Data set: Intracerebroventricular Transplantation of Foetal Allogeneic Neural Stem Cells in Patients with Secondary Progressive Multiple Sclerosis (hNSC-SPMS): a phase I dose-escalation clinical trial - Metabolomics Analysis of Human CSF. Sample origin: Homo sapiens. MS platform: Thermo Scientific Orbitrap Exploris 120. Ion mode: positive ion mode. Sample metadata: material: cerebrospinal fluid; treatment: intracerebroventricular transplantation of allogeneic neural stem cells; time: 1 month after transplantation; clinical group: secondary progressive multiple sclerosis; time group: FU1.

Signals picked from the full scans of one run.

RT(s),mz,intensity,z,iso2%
147,655.1428,1.1e5,-,-
147,723.1434,8.1e5,-,-
147,224.0632,6.7e5,-,-
147,299.0617,6.2e5,-,-
147,401.2875,5.3e5,-,-
147,692.1454,4.5e5,-,-
147,732.1485,4.0e5,1,-
147,465.1277,3.8e5,-,-
147,734.2421,2.9e5,-,-
147,281.0515,2.8e5,-,-
147,373.0805,2.5e5,-,-
147,739.1071,2.4e5,-,-
147,308.0256,2.3e5,-,-
147,447.0997,2.2e5,-,-
147,406.2928,2.1e5,-,-
147,765.1282,1.8e5,-,-
147,317.0899,1.7e5,-,-
147,449.1141,1.7e5,-,-
147,300.0612,1.2e5,-,-
147,679.1214,1.2e5,-,-
147,298.0817,4.2e5,-,-
147,670.1558,2.1e5,-,-
147,671.1530,1.6e5,-,-
147,326.3783,1.3e5,-,-
147,689.1833,1.2e5,-,-
147,727.2107,1.1e5,-,-
147,229.1410,9.6e4,-,-
148,357.2612,6.9e5,-,-
148,315.0931,6.3e5,-,-
148,844.1445,4.1e5,1,-
148,677.1224,1.3e5,-,-
148,672.1714,5.0e5,-,-
148,357.0669,3.1e5,-,-
148,693.1463,3.1e5,-,-
148,464.1304,2.8e5,-,-
148,463.2644,2.6e5,-,-
148,740.1068,1.7e5,-,-
148,341.0179,8.9e4,-,-
148,725.1415,4.9e5,1,-
148,691.1395,4.4e5,-,-
